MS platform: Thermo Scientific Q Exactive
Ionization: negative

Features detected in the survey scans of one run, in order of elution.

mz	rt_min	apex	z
257.213	2.17	6.0e5	-
239.129	2.18	9.2e5	-
269.132	2.18	1.8e5	-
279.160	2.19	2.5e5	-
369.301	2.19	1.4e6	1
793.503	2.19	7.8e5	1
817.503	2.19	7.1e5	1
163.487	2.19	3.0e5	-
285.244	2.19	2.8e5	-
309.135	2.19	2.4e5	-
430.333	2.20	1.1e6	1
271.228	2.20	9.3e5	-
465.431	2.20	6.6e5	1
285.062	2.20	4.9e5	-
151.040	2.20	3.6e5	-
440.318	2.20	2.3e5	-
195.139	2.20	1.9e5	-
349.151	2.20	2.1e5	-
137.024	2.21	9.3e5	-
307.119	2.21	3.3e5	-
381.374	2.21	2.5e5	-
416.318	2.21	5.1e5	-
551.468	2.21	3.3e5	-
272.232	2.21	2.0e5	-
295.610	2.22	1.3e6	-
451.380	2.22	8.3e5	-
795.518	2.22	6.6e5	1
181.087	2.22	5.1e5	-
465.395	2.22	4.7e5	-
402.302	2.22	4.6e5	-
437.400	2.22	4.5e5	-
387.276	2.22	3.4e5	-
400.279	2.22	3.3e5	-
535.437	2.22	3.0e5	-
379.358	2.22	3.0e5	-
342.237	2.22	2.9e5	-
493.426	2.22	2.8e5	-
93.035	2.22	2.7e5	-
291.161	2.22	2.1e5	-
368.362	2.22	1.1e6	-
330.243	2.22	3.9e5	-
767.487	2.22	3.0e5	1
371.317	2.22	2.5e5	-
467.302	2.22	1.9e5	-
469.318	2.22	1.9e5	-
394.333	2.23	5.1e5	-
393.374	2.23	3.1e5	-
171.012	2.23	2.0e5	-
215.165	2.24	1.5e6	1
655.474	2.24	1.3e6	1
277.145	2.24	9.5e5	-
351.327	2.24	7.2e5	1
382.332	2.24	6.2e5	-
296.112	2.24	4.2e5	-
511.437	2.24	3.1e5	-
415.271	2.24	2.9e5	-
300.620	2.24	2.8e5	-
124.991	2.24	2.1e5	-
425.218	2.24	1.9e5	-
523.365	2.24	1.9e5	-
333.280	2.24	1.1e6	-
335.296	2.24	8.5e5	1
509.421	2.24	8.2e5	-
359.296	2.24	7.3e5	-
423.221	2.24	5.7e5	-
479.411	2.24	5.0e5	-
327.459	2.24	4.6e5	-
347.135	2.24	4.4e5	-
363.210	2.24	3.9e5	-
473.166	2.24	3.8e5	-
361.312	2.24	3.2e5	-
130.944	2.24	2.7e5	-
452.383	2.24	2.5e5	-
409.369	2.24	2.4e5	-
494.394	2.24	2.4e5	-
507.369	2.24	2.3e5	-
373.151	2.24	2.1e5	-
325.312	2.25	1.1e6	1
368.317	2.25	9.6e5	1
392.317	2.25	4.7e5	-
327.010	2.25	4.1e5	-
746.506	2.25	3.1e5	-
459.345	2.25	3.1e5	-
424.352	2.25	2.9e5	-
253.145	2.25	2.8e5	-
507.406	2.25	2.7e5	-
225.077	2.25	2.7e5	-
427.197	2.25	2.7e5	-
449.364	2.25	2.6e5	-
328.424	2.25	2.5e5	-
565.448	2.25	2.4e5	-
343.177	2.25	2.2e5	-
223.098	2.25	7.3e5	-
243.197	2.25	6.2e5	-
241.145	2.25	3.9e5	-
539.396	2.25	3.5e5	-
367.140	2.25	2.9e5	-
469.343	2.25	2.5e5	-
539.360	2.25	2.4e5	-
783.483	2.25	2.4e5	-
565.412	2.25	2.0e5	-
395.353	2.26	1.4e6	-
437.364	2.26	1.1e6	1
323.296	2.26	5.1e5	-
551.432	2.26	3.9e5	-
511.328	2.26	3.5e5	-
481.426	2.26	3.3e5	-
379.322	2.26	3.1e5	-
785.498	2.26	3.0e5	-
295.192	2.26	2.7e5	-
553.447	2.26	2.7e5	-
457.281	2.26	2.5e5	-
169.087	2.26	1.4e6	-
357.280	2.26	1.1e6	1
481.390	2.26	7.8e5	-
303.029	2.26	6.9e5	-
493.390	2.26	6.5e5	-
281.104	2.26	5.7e5	-
743.488	2.26	5.5e5	1
356.268	2.26	5.4e5	-
327.004	2.26	4.8e5	-
615.536	2.26	3.6e5	-
479.338	2.26	3.6e5	-
479.375	2.26	3.2e5	-
411.167	2.26	2.3e5	-
423.349	2.27	9.9e5	-
613.521	2.27	9.7e5	1
367.322	2.27	8.2e5	-
745.503	2.27	6.3e5	-
465.359	2.27	5.7e5	-
281.067	2.27	4.9e5	-
797.534	2.27	4.5e5	-
773.532	2.27	4.3e5	-
510.425	2.27	4.3e5	-
313.166	2.27	4.1e5	-
215.093	2.27	3.6e5	-
357.302	2.27	3.5e5	-
73.250	2.27	3.2e5	-
86.000	2.27	3.1e5	-
414.294	2.27	3.0e5	-
537.380	2.27	2.9e5	-
356.253	2.27	2.9e5	-
607.474	2.27	1.6e6	1
772.518	2.27	1.0e6	-
399.221	2.27	8.9e5	-
225.113	2.27	7.5e5	-
455.375	2.27	6.6e5	-
593.552	2.27	6.4e5	-
609.489	2.27	6.1e5	-
396.320	2.27	5.6e5	-
495.369	2.27	5.1e5	-
649.614	2.27	4.6e5	-
263.130	2.27	4.5e5	-
245.066	2.27	4.1e5	-
115.921	2.27	3.9e5	-
229.181	2.28	1.4e6	-
284.453	2.28	7.8e5	-
469.390	2.28	6.9e5	-
654.303	2.28	6.1e5	-
591.536	2.28	5.9e5	-
592.365	2.28	5.9e5	2
511.400	2.28	5.7e5	-
523.400	2.28	4.7e5	-
315.233	2.28	4.6e5	-
250.020	2.28	1.4e6	-
319.241	2.28	8.3e5	-
747.518	2.28	6.9e5	-
273.062	2.28	6.7e5	-
279.379	2.28	6.1e5	-
82.954	2.28	5.9e5	-
194.906	2.28	5.9e5	-
515.305	2.28	5.1e5	-
96.960	2.28	4.5e5	-
595.567	2.28	4.4e5	-
452.347	2.28	4.2e5	-
330.273	2.28	4.0e5	-
509.348	2.28	2.1e5	-
286.604	2.29	1.2e6	-
585.489	2.29	1.1e6	1
255.360	2.29	1.0e6	-
581.552	2.29	6.9e5	-
303.033	2.29	5.7e5	-
389.159	2.29	5.0e5	-
421.333	2.29	4.2e5	-
193.124	2.29	3.5e5	-
156.996	2.29	9.3e5	-
126.905	2.29	6.9e5	-
509.385	2.29	6.4e5	-
112.972	2.29	5.2e5	-
375.312	2.29	4.9e5	-
208.976	2.29	3.7e5	-
303.405	2.30	1.4e6	-
368.289	2.30	1.1e6	-
283.631	2.30	8.9e5	-
231.051	2.30	8.9e5	-
583.474	2.30	7.8e5	1
344.244	2.30	5.7e5	-
369.119	2.30	5.2e5	-
481.317	2.30	4.7e5	-
361.151	2.30	4.3e5	-
70.943	2.30	3.2e5	-
327.109	2.30	1.5e6	-
451.343	2.30	1.1e6	-
439.343	2.30	1.0e6	-
626.272	2.30	9.3e5	-
377.237	2.30	7.9e5	-
187.061	2.30	6.0e5	-
375.221	2.30	5.9e5	-
479.337	2.30	5.3e5	-
268.092	2.30	4.6e5	-
383.354	2.30	4.4e5	-
255.052	2.30	4.1e5	-
311.222	2.30	3.2e5	-
279.614	2.30	3.1e5	-
309.134	2.30	2.0e5	-
329.270	2.31	1.6e6	-
345.282	2.31	1.0e6	-
182.046	2.31	4.9e5	-
293.249	2.31	4.3e5	-
168.066	2.31	2.6e5	-
559.474	2.31	1.4e6	-
303.402	2.31	1.3e6	-
253.108	2.31	1.2e6	-
254.623	2.31	1.2e6	-
282.901	2.31	7.4e5	-
337.275	2.31	6.7e5	-
199.025	2.31	6.7e5	-
317.250	2.31	5.4e5	-
345.119	2.31	5.3e5	-
258.242	2.31	5.2e5	-
116.072	2.31	2.1e5	-
309.170	2.32	1.3e6	-
481.353	2.32	9.1e5	-
553.520	2.32	8.0e5	-
278.222	2.32	7.6e5	-
379.286	2.32	7.0e5	-
437.328	2.32	6.7e5	-
439.379	2.32	6.7e5	-
467.301	2.32	6.4e5	-
453.359	2.32	6.3e5	-
915.598	2.32	5.7e5	-
345.228	2.32	5.6e5	-
277.182	2.32	5.5e5	-
446.328	2.32	5.3e5	-
256.108	2.32	5.1e5	-
429.177	2.32	5.0e5	-
355.103	2.32	4.7e5	-
337.129	2.32	4.4e5	-
254.920	2.32	4.3e5	-
395.244	2.32	1.4e6	-
342.273	2.32	1.4e6	-
411.312	2.32	1.2e6	-
439.307	2.32	1.1e6	-
348.203	2.32	4.7e5	-
441.213	2.32	4.7e5	-
407.281	2.32	3.6e5	-
388.156	2.33	1.4e6	-
317.160	2.33	1.4e6	-
427.344	2.33	1.3e6	1
284.111	2.33	1.2e6	-
467.338	2.33	1.1e6	-
413.328	2.33	1.1e6	-
561.489	2.33	9.8e5	-
469.354	2.33	8.8e5	-
525.380	2.33	7.4e5	-
275.046	2.33	6.8e5	-
287.222	2.33	6.6e5	-
495.333	2.33	6.3e5	-
281.094	2.33	6.3e5	-
299.223	2.33	6.2e5	-
414.331	2.33	5.4e5	-
209.118	2.33	5.4e5	-
351.255	2.33	5.1e5	-
331.104	2.33	5.1e5	-
560.477	2.33	4.9e5	-
187.098	2.33	4.9e5	-
295.082	2.33	4.7e5	-
243.051	2.33	4.5e5	-
457.317	2.33	4.0e5	-
451.307	2.33	4.0e5	-
381.156	2.33	3.8e5	-
457.208	2.33	3.6e5	-
440.346	2.33	3.5e5	-
355.322	2.33	7.4e5	-
328.163	2.33	7.0e5	-
383.135	2.33	6.0e5	-
249.150	2.33	5.7e5	-
303.060	2.33	4.5e5	-
525.416	2.33	4.4e5	-
239.202	2.33	4.2e5	-
443.192	2.33	4.0e5	-
358.232	2.33	3.5e5	-
121.031	2.33	3.1e5	-
201.150	2.34	1.0e6	-
423.312	2.34	9.2e5	-
453.395	2.34	8.4e5	-
437.291	2.34	5.1e5	-
465.323	2.34	4.5e5	-
228.205	2.34	1.5e6	-
341.306	2.34	9.3e5	-
539.396	2.34	4.6e5	-
581.515	2.34	4.6e5	-
193.124	2.34	3.8e5	-
553.484	2.35	4.0e5	-
426.294	2.35	3.8e5	-
553.374	2.35	3.8e5	-
370.268	2.35	3.7e5	-
337.239	2.35	1.3e6	-
255.387	2.35	9.8e5	-
441.359	2.35	8.0e5	-
919.563	2.35	8.0e5	1
293.139	2.35	7.7e5	-
301.239	2.35	6.5e5	-
423.276	2.35	6.5e5	-
891.530	2.35	5.6e5	-
351.182	2.35	3.6e5	-
183.066	2.36	6.5e5	-
166.051	2.36	5.3e5	-
302.169	2.36	3.6e5	-
359.244	2.36	3.3e5	-
343.228	2.36	1.3e6	-
483.370	2.36	8.1e5	-
269.067	2.36	4.5e5	-
223.171	2.37	7.1e5	-
314.206	2.37	4.9e5	-
317.212	2.37	3.4e5	-
309.243	2.37	3.4e5	-
245.140	2.37	7.2e5	-
341.170	2.37	6.4e5	-
365.234	2.37	5.0e5	-
155.035	2.37	4.6e5	-
225.186	2.37	3.8e5	-
697.291	2.37	3.7e5	-
428.310	2.37	3.3e5	-
122.033	2.37	3.1e5	-
443.302	2.37	3.1e5	-
369.265	2.38	1.5e6	-
381.265	2.38	1.2e6	1
395.281	2.38	7.4e5	-
179.012	2.38	6.8e5	-
368.253	2.38	5.7e5	-
273.207	2.38	5.5e5	-
521.385	2.38	4.3e5	-
459.224	2.38	3.3e5	-
327.291	2.38	3.2e5	-
429.250	2.38	3.2e5	-
375.167	2.38	2.7e5	-
255.360	2.38	1.6e6	-
259.155	2.38	6.2e5	-
195.139	2.38	4.6e5	-
313.275	2.39	1.2e6	-
425.291	2.39	1.2e6	-
245.103	2.39	1.0e6	-
244.138	2.39	9.8e5	-
265.108	2.39	4.4e5	-
221.082	2.39	1.3e6	-
253.124	2.39	8.5e5	-
242.123	2.39	4.7e5	-
461.364	2.39	4.0e5	-
240.059	2.40	1.2e6	-
241.057	2.40	9.9e5	-
425.364	2.40	6.6e5	-
156.001	2.40	3.8e5	-
427.161	2.40	3.5e5	-
189.077	2.40	2.8e5	-
274.102	2.41	9.1e5	-
293.212	2.41	4.0e5	-
99.007	2.41	2.7e5	-
224.028	2.41	3.4e5	-
411.348	2.42	1.6e6	1
225.062	2.42	5.9e5	-
197.155	2.42	5.0e5	-
443.339	2.42	3.6e5	-
295.192	2.42	1.3e6	-
149.010	2.42	9.6e5	-
356.253	2.42	5.9e5	-
127.077	2.42	3.7e5	-
352.125	2.42	3.6e5	-
219.176	2.42	3.1e5	-
257.176	2.43	1.4e6	-
233.155	2.43	1.3e6	-
166.040	2.43	9.1e5	-
303.182	2.43	4.1e5	-
244.101	2.43	3.2e5	-
539.432	2.43	3.2e5	-
346.160	2.43	3.2e5	-
353.233	2.44	1.1e6	-
497.385	2.44	8.3e5	-
319.228	2.44	7.2e5	-
267.197	2.44	6.2e5	-
309.207	2.44	5.8e5	-
317.197	2.44	5.2e5	-
924.508	2.44	3.6e5	-
137.024	2.44	2.8e5	-
265.181	2.45	5.3e5	-
279.124	2.45	4.3e5	-
285.244	2.45	7.3e5	-
923.505	2.45	7.3e5	-
213.041	2.45	6.0e5	-
400.316	2.45	4.2e5	-
